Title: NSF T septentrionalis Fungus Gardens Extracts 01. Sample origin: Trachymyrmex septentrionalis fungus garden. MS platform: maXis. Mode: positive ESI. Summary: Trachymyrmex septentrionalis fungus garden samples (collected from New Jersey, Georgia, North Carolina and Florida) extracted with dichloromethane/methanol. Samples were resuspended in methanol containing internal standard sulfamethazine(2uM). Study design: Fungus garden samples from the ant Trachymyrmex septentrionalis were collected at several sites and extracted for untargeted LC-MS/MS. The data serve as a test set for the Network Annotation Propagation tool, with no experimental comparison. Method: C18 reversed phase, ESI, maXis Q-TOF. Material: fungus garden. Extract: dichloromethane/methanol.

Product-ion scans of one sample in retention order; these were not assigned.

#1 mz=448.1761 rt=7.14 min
180.0686,8
185.0969,4
232.0467,9
234.1227,3
236.9434,6
239.1512,5
248.1695,4
251.1601,6
260.1678,4
278.0706,3
306.1435,8
315.2212,3
324.2157,5
337.0954,5
346.1780,7
348.2486,5
349.0442,6
384.2102,3
386.1038,5
404.1882,100
405.1925,32
448.1763,36

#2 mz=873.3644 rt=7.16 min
248.1715,2
271.2664,2
278.0659,2
311.1805,1
325.1764,3
354.1718,1
404.1898,15
405.1304,1
405.1876,5
447.2917,1
447.7357,1
448.1750,100
449.1105,1
449.1778,19
450.1734,5
451.1880,2
461.2670,1
468.5022,1
497.1643,2
553.9353,2
599.1224,1
600.0659,1
627.2980,1
733.3865,2
752.9746,2
819.1045,2
819.4177,1
830.9557,1

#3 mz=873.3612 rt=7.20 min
404.1855,23
405.1882,5
406.1820,1
448.1753,100
449.1798,18
450.1755,8

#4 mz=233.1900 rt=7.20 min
173.1362,10
185.1336,11
187.1073,7
201.1175,5
217.1597,100

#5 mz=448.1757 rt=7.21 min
173.1306,14
179.0128,4
185.1297,5
186.1288,2
201.1237,2
210.0640,2
232.0406,6
242.1205,3
248.2045,1
255.2082,9
308.1711,2
316.0738,2
324.0543,2
327.2308,6
349.1879,2
351.3381,2
362.0688,3
362.2251,2
370.3038,3
372.1594,2
404.1443,2
404.1855,84
404.8089,2
405.1921,21
405.2353,2
406.1899,9
423.0976,2
448.1746,100

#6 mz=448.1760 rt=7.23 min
173.1310,9
180.1757,3
190.0340,3
191.1430,6
199.1132,4
199.1511,2
204.1052,2
213.0938,3
213.1591,3
232.0382,7
239.0774,2
250.0458,2
255.2097,8
266.1934,2
274.0545,2
290.0965,2
300.0470,6
301.0523,2
302.0466,3
327.2308,4
328.2316,2
385.2203,2
394.1030,2
395.0945,2
404.1877,54
405.1915,15
406.1810,5
448.1752,100

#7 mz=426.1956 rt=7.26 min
169.9893,83
198.0538,53
201.0457,68
210.1399,63
226.0630,81
228.0742,100
247.0384,35
248.1625,33
251.1115,54
255.1396,75
256.2095,71
264.1929,72
307.8534,90
311.2437,40
321.0147,46
325.3274,78
347.0982,61
382.2032,28
382.9658,39
408.2061,58
421.1182,43

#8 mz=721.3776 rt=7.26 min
177.1137,5
196.0036,7
201.1126,5
307.2588,5
319.2102,5
326.2273,5
327.2296,5
333.0677,5
335.0942,6
359.2526,5
365.2037,5
393.2125,6
399.1881,5
405.1825,5
419.2607,4
420.2172,6
421.1945,10
427.2326,7
443.2242,5
445.2822,5
448.1851,9
494.2649,5
579.5289,6
617.4066,4
621.4506,5
664.4365,6
719.6151,5
721.3782,100

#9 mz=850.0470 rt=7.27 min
225.0721,3
241.1226,3
253.0350,3
299.1589,3
307.2647,4
319.9214,3
385.1564,4
397.2036,3
427.2147,4
428.2243,4
448.1830,3
453.2423,2
483.2459,4
500.2229,3
560.0909,2
632.6924,3
639.3951,3
651.6833,3
707.7828,4
751.5308,7
752.5515,7
777.2725,2
786.4396,3
795.1274,3
808.0001,100
809.0023,20
824.5095,3
847.4631,3

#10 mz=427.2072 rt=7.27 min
191.0959,15
208.1290,11
243.0616,11
256.1366,19
272.0705,15
282.8694,6
336.1881,10
357.1721,11
368.9843,11
373.1663,7
375.1938,11
397.1607,9
427.2105,100

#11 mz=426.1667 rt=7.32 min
175.0388,10
192.9845,8
200.0305,15
207.0034,11
219.0047,11
231.1009,14
234.0172,100
248.9924,9
259.1858,9
262.0069,54
263.0155,13
264.0145,9
273.0519,10
289.1494,7
291.2758,12
299.0693,18
301.0861,16
302.0653,9
316.0876,21
317.1039,8
318.1012,9
330.0854,8
344.0911,41
345.0919,8
345.2654,8
369.2518,10
410.1852,9
426.1633,8

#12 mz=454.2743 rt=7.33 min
239.1434,100
240.1532,19
242.1473,11
245.0800,4
276.9095,7
276.9448,9
281.1562,4
281.8217,4
284.7762,4
323.1072,10
329.1527,3
331.1735,5
332.2163,7
343.2143,9
370.3006,3
387.2316,5
392.2447,6
398.2025,6
437.3333,6
452.2683,6

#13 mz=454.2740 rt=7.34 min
179.1429,4
196.0741,3
229.1168,4
239.1435,100
240.1438,26
244.1284,3
245.1838,3
250.0165,4
250.1099,4
252.1474,5
262.0178,3
268.9334,3
278.1466,2
281.1524,14
282.1621,3
282.8642,4
289.0175,3
298.8664,4
357.1808,3
365.1526,2
373.2276,3
393.1953,2
393.3051,3
397.1988,12
399.1602,3
399.2035,2
410.9931,3
439.3761,3

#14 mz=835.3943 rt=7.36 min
199.0894,3
243.1371,3
250.0999,3
279.1561,3
284.1276,3
285.1590,3
285.2652,3
312.7566,3
326.1938,3
355.9441,2
398.2095,3
445.2408,3
532.8084,2
555.2202,3
559.6259,2
567.1875,4
591.3043,3
637.3123,2
638.9874,3
667.9312,3
698.1024,4
700.6840,3
733.7629,4
770.9210,2
798.5101,5
807.9969,10
809.0045,4
835.4014,100

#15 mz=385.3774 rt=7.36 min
179.0599,3
207.0981,4
215.0887,2
256.8941,2
272.0966,2
315.1383,4
315.1880,6
324.3258,100
325.3277,22
326.3358,3
328.2674,1
329.1926,3
340.0000,2
341.1230,4
341.1573,2
342.1251,5
347.2180,1
359.1312,14
360.2401,1

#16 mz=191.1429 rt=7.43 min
175.1086,47
191.1434,100

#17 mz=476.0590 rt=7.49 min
203.0646,23
203.1409,3
210.0271,2
213.0462,4
214.0305,4
215.0587,3
230.0567,3
231.0570,68
231.0966,2
232.0587,3
233.0726,4
245.0739,29
246.0817,100
247.0604,3
247.0875,17
247.2923,2
261.0703,10
262.0186,2
276.0869,11
277.0462,14
277.0984,11
278.1024,3
307.1132,2
309.0788,3
310.1294,3
312.0821,2
363.1479,2
469.1419,2

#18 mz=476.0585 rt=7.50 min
165.0898,5
183.1048,6
203.0326,4
203.0624,30
204.0652,12
205.0562,5
213.0513,7
214.0560,4
215.0660,5
218.0529,7
231.0599,78
232.0612,14
233.0621,8
245.0769,23
246.0800,100
247.0896,7
255.1546,7
261.0649,7
262.0237,5
276.0999,4
277.0456,16
277.1007,11
278.0556,6
278.1049,5
279.0359,8
302.0502,4
321.6728,4
324.8362,5

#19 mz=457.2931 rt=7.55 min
179.0882,7
189.0993,9
223.1118,6
224.1218,10
224.9835,8
226.1379,5
227.0658,7
255.0878,7
259.2498,10
288.0607,7
290.1901,6
291.0575,7
299.1536,8
303.1317,7
304.1396,5
330.8004,4
359.1940,6
377.2074,3
411.2746,8
455.2352,4
457.2909,100

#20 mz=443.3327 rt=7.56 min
177.0977,10
185.0832,9
223.0933,7
227.1087,5
242.1335,6
255.0471,5
261.1389,6
299.1831,5
304.9991,4
331.1378,4
361.2781,8
393.0509,6
440.4472,7
441.2233,8
443.3351,100

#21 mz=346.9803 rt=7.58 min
179.9942,100
180.0412,16
182.0079,10
219.1149,19
231.1163,13
246.9458,11
285.2594,16
286.2643,11
303.1598,12
309.2108,14
311.1843,11

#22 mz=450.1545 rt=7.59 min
165.0455,11
182.0092,9
186.0958,14
199.1143,24
200.0776,11
214.1343,13
217.0434,14
227.1310,10
254.2123,14
260.0209,37
264.0239,11
269.1519,24
279.2269,12
300.0534,8
316.0879,54
322.1269,15
329.2315,13
341.1496,7
356.1165,18
363.1664,9
373.2761,16
394.0945,37
395.1532,20
397.1067,12
403.2294,16
414.1849,9
418.1922,12
450.1519,100

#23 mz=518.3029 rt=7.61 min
188.1450,53
191.1244,11
202.1106,13
225.1649,16
228.0973,24
229.0993,9
249.1875,15
254.1155,34
308.2022,10
309.1914,17
310.1783,48
311.1836,13
326.7687,13
329.2406,12
344.1976,14
359.2127,11
390.1776,11
391.1997,19
393.2146,14
406.7651,11
414.2391,100
415.2511,21
416.2452,15
457.2965,14
468.1002,15
472.9068,10
477.3179,11
518.3068,18

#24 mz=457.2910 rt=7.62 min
169.0182,9
172.1117,14
181.1279,10
189.1740,10
190.1204,14
191.1034,7
209.1158,6
211.1070,10
211.1453,3
226.1385,10
227.1442,7
262.9798,8
270.0470,5
283.2658,6
299.0744,8
305.1381,6
318.1622,5
325.2010,4
327.1467,10
338.2744,7
341.0205,7
342.1811,7
375.1662,6
378.1907,6
397.1584,11
399.1399,4
411.2832,6
457.2921,100

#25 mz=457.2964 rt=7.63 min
181.1231,16
191.1228,14
220.8845,9
226.0913,5
226.1408,14
229.1542,14
232.1391,13
251.0581,12
272.0824,18
281.1913,12
285.1824,15
290.9610,13
318.1623,8
328.1448,9
353.2357,17
357.2557,9
372.2168,9
395.2666,9
396.9506,9
399.1389,12
401.1302,8
418.7728,5
424.0646,10
429.2999,13
455.2194,12
457.2984,100

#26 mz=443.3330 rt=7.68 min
225.1266,6
229.1150,5
257.1183,3
280.0321,5
326.2193,6
345.2089,7
346.9645,6
374.1005,11
389.1757,6
401.7973,8
441.2226,40
441.3852,6
443.3316,100

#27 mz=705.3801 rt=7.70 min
239.1114,9
248.0428,10
284.2433,7
299.1667,10
312.9667,8
317.8312,7
349.1663,8
351.1824,8
382.2049,7
383.3090,7
401.1758,6
411.3235,7
423.4247,7
437.2357,8
452.1394,7
453.2623,11
455.0718,7
500.7695,8
508.2756,8
550.2119,7
573.4085,7
594.9413,7
625.3076,8
635.3436,9
655.5557,6
702.4100,8
703.4178,7
705.3766,100

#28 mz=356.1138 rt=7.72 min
173.0315,4
175.1109,5
179.9866,6
189.1268,21
190.1349,4
191.1311,4
207.0845,10
208.0904,3
219.2050,3
260.0143,3
265.8097,3
266.0630,16
267.0685,9
267.0925,5
268.0732,5
296.2943,3
297.1143,6
300.0524,49
303.2493,4
308.1162,5
310.1254,6
322.1280,21
323.1312,9
324.1285,5
325.1280,4
338.3244,4
354.2838,3
356.1152,100

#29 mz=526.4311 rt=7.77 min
201.1032,63
225.1092,66
238.1218,83
258.1957,41
262.0306,56
263.0637,34
270.1105,44
270.8629,64
290.1361,44
298.9844,58
304.2154,52
306.1644,81
350.1854,48
389.2586,25
409.1281,61
419.0201,60
442.7968,71
443.2951,68
508.1231,46
509.0961,45
523.2510,80
523.3001,100

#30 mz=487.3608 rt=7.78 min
188.1458,3
256.2108,3
290.0158,3
296.1121,2
302.2027,2
307.2040,2
319.2356,2
341.2587,2
343.2188,1
359.2663,1
389.2554,2
399.3020,1
405.3013,1
437.2416,2
484.0757,3
485.2507,10
485.3172,1
487.3588,100

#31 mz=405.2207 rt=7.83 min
207.9778,7
221.0936,8
222.0952,14
231.1178,7
247.0901,8
249.1271,66
250.1282,19
261.0132,8
262.1891,8
309.1666,9
311.1327,6
323.9803,5
327.1742,100
328.1745,23
402.3022,6

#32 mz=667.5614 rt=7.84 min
231.1377,8
237.2203,24
270.1655,7
305.2888,12
311.2938,7
312.2815,8
333.2854,39
334.2917,19
351.3000,95
351.4131,7
352.2818,84
353.2924,17
369.3105,100
370.3009,24
387.3219,7
388.3307,9
389.3244,7
410.2190,8
421.2448,8
424.2444,9
454.2535,7
486.2897,8
487.3253,7
570.1052,7
651.9125,13
665.4185,22
665.7532,20
667.5651,42

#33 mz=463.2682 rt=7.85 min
208.0004,5
223.0671,6
226.0503,6
227.0191,6
233.2102,7
281.0521,11
283.0342,5
285.0073,11
287.0064,7
299.0678,10
302.9108,7
317.7081,4
358.0611,8
359.0385,7
382.2711,9
383.3109,100
384.3154,18
384.9012,3
385.3036,10
386.2654,5
389.2174,8
406.0287,5
447.2151,14
461.2814,15

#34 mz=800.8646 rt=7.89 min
310.2002,17
311.2901,100
327.2064,20
335.1125,15
365.2554,33
402.2084,19
410.1853,20
470.2796,16
481.2548,20
503.3163,20
519.3360,16
527.3202,19
550.4824,15
578.1044,14
599.1964,16
615.4444,19
637.8694,16
644.9641,18
656.3970,20
668.5631,17
674.8243,15
691.3712,17
729.4299,18
758.4371,16
762.4398,16
779.1263,22
783.9604,18
798.4233,22

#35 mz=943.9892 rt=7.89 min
199.1229,15
282.2861,13
289.9807,14
310.2851,19
311.2895,100
312.2990,60
319.8405,14
364.2415,13
394.2834,14
440.3194,16
462.2343,13
563.3519,18
581.2203,15
597.5389,17
601.2249,19
656.3915,14
664.5140,15
671.3820,19
674.9686,13
685.4687,14
689.5284,15
708.4091,18
731.9672,13
821.4243,14
823.4852,18
896.6145,15
913.0098,16
943.9894,67

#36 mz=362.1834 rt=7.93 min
193.1513,14
216.0817,19
234.1110,20
257.1305,23
259.0833,7
267.0976,13
269.3073,15
285.1046,59
286.0990,26
293.2298,8
298.1576,48
303.1098,43
304.1046,12
308.0968,13
312.1340,11
312.1543,17
320.0546,17
329.2360,7
331.0684,18
340.3249,10
350.1320,14
360.1768,13
360.3645,19
362.1836,100

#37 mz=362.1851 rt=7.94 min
175.1439,40
193.0947,41
207.0786,79
207.8738,25
208.0618,27
208.1213,18
210.1276,55
212.1267,44
234.1141,58
241.0647,30
248.1108,54
257.1246,55
259.1179,65
267.0843,27
268.2976,50
285.1082,65
286.1125,45
286.1936,37
303.1014,48
340.3197,81
353.7307,26
355.2136,56
359.2495,46
360.3598,94
360.4288,43
362.1823,100

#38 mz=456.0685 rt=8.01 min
176.0442,3
179.9920,26
181.0005,10
181.9904,3
182.9968,2
191.9931,10
192.9970,2
207.0050,98
208.0092,12
209.0002,5
227.0627,3
228.0815,5
235.1128,3
240.0802,3
241.0827,3
244.0258,3
255.0953,33
256.1007,11
257.1083,6
272.0566,30
273.0602,9
274.0567,2
275.0594,2
280.0121,3
289.0824,100
290.0873,30
291.0771,8
312.9922,6

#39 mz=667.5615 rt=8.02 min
236.2374,5
237.2210,12
239.1426,2
254.2468,7
255.1204,3
305.2973,4
309.2856,6
311.2924,23
312.2963,7
333.2886,26
334.2908,6
351.2997,100
352.2898,62
353.2891,21
354.3007,3
369.0439,2
369.3106,99
370.3121,22
371.3064,4
378.3069,4
387.3214,11
397.2333,3
478.2582,3
493.2878,3
613.3425,3
650.4694,3
650.5369,3
667.5609,46

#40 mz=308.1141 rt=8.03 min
167.9963,61
168.0670,17
173.0368,9
188.9123,10
196.0536,16
198.0588,11
198.1863,9
209.1238,19
229.0732,11
246.1361,16
260.2432,9
279.0025,13
308.1156,100

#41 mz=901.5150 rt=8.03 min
211.1329,39
212.1487,7
217.1034,14
229.1432,28
255.1566,26
256.1802,10
293.1798,8
321.1783,8
329.2329,7
339.1799,24
345.1535,7
346.1677,7
355.1986,7
383.2094,9
401.2162,100
402.2211,9
445.2384,23
457.2670,7
483.2901,8
549.2939,6
573.2914,13
574.2913,8
629.3556,21
659.1115,6
673.3796,11
801.4352,11
848.4578,8
901.5126,49

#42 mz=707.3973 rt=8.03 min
228.0172,3
229.1522,4
239.2455,4
283.2686,3
285.1707,2
300.1069,3
316.9278,3
323.2647,3
335.1385,2
384.2050,3
407.9934,3
439.0885,2
446.2387,3
459.8409,2
465.2782,2
520.1866,3
532.3275,4
537.5195,3
549.3885,3
555.0228,2
647.3804,3
650.0729,2
678.8077,3
684.7668,4
685.6554,3
705.3813,41
705.4876,4
707.3922,100

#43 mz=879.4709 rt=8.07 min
240.1510,1
256.1645,1
299.2547,1
314.1452,1
343.2124,1
402.9666,1
415.2985,1
435.1899,1
450.2334,1
501.8027,1
542.2811,1
552.5097,1
589.3439,1
592.2778,1
672.8137,1
705.3969,1
727.4999,1
764.4825,1
779.5541,2
782.5545,1
788.2311,1
812.1718,1
820.7437,2
841.9915,1
858.9846,1
875.4839,1
877.7287,1
879.4737,100

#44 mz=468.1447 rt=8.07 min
167.9898,3
193.1102,3
209.0952,5
210.0949,3
211.1461,7
223.1166,5
224.1171,3
236.1310,3
253.1917,11
260.0181,10
270.0429,3
286.0351,8
287.1406,10
288.0351,3
302.1873,3
311.2969,26
312.0517,13
312.2956,6
364.0809,100
364.1453,3
365.0860,32
366.0783,10
368.3539,33
369.3624,4
370.3573,5
390.0936,13
404.1018,3
468.1445,80

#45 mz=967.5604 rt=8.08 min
211.1339,4
212.1572,2
226.1335,2
230.1421,2
255.1721,2
327.2000,2
365.1397,2
388.2240,2
452.7822,3
458.2847,3
473.2978,2
520.2523,2
553.3149,2
573.3790,2
665.3032,2
665.4471,2
747.4537,2
780.5598,2
792.5956,2
803.6436,2
820.8641,2
867.5901,3
878.3957,2
923.0232,3
932.4215,3
963.6060,2
963.7604,2
967.5607,100

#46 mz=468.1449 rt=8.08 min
209.0953,4
211.1008,2
223.1116,5
224.1148,3
253.1947,12
260.0183,13
273.1747,2
286.0363,11
287.0547,2
287.1433,17
288.1481,4
301.1624,2
311.2935,19
312.0497,6
313.0638,2
328.3253,3
363.9715,2
364.0822,100
365.0853,19
366.0801,10
367.0710,3
367.1041,2
368.3547,23
369.3585,5
370.3608,2
390.0957,10
391.1161,2
468.1436,66

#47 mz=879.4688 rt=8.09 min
211.1239,5
246.1563,6
248.0094,4
283.1618,3
351.3004,4
355.3065,3
444.2438,5
451.2575,14
452.0154,3
465.1903,3
529.3188,4
538.2143,3
539.2499,3
580.7831,3
605.1566,4
630.3429,3
684.3488,4
706.4973,3
713.5206,3
737.7963,4
763.3309,3
776.5038,4
779.5522,4
780.5405,3
799.6684,3
842.9832,6
843.3783,3
879.4721,100

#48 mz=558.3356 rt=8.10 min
231.0991,6
239.1415,100
240.1455,25
245.0834,5
250.9883,4
259.1287,6
260.0626,5
265.1643,10
268.0997,4
309.2829,4
313.2766,4
317.2090,4
340.3244,6
341.3235,10
342.3287,7
343.2049,59
344.2037,12
375.2165,4
393.1595,5
447.1585,7
447.2609,7
458.3353,4
495.2952,6
513.3023,4
515.0008,5
523.2437,9
542.3358,5
556.2954,7

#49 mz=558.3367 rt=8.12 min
211.1040,7
216.1774,14
217.1171,13
226.1434,9
239.1465,100
240.1504,13
266.1366,13
275.1310,13
278.9746,13
331.2006,14
341.3212,11
343.2067,41
359.3209,5
361.0552,9
390.2044,15
393.0790,8
393.2308,9
444.0190,9
453.2899,13
486.2438,14
487.1873,11
501.2522,5
502.2535,9
523.2445,69
524.2370,13
556.3390,6
558.3323,8

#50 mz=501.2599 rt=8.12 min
191.1389,20
193.0125,20
207.1148,25
217.1638,13
217.2628,8
253.1859,13
259.2318,13
319.8385,8
325.2913,21
335.1073,27
349.2160,19
356.2265,14
397.2309,9
414.1458,19
463.2501,16
467.2485,13
485.2165,10
499.3076,19
501.2640,100

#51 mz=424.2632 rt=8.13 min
194.1163,10
207.1685,7
223.1124,24
224.0460,9
225.1323,9
226.1297,7
251.1433,100
251.2025,6
252.1510,37
290.2139,7
301.0804,6
301.1555,33
302.1642,11
329.0786,7
329.2002,13
330.1831,6
345.1008,9
361.1486,5
391.2050,5
392.2524,4
397.2206,7
424.2631,3
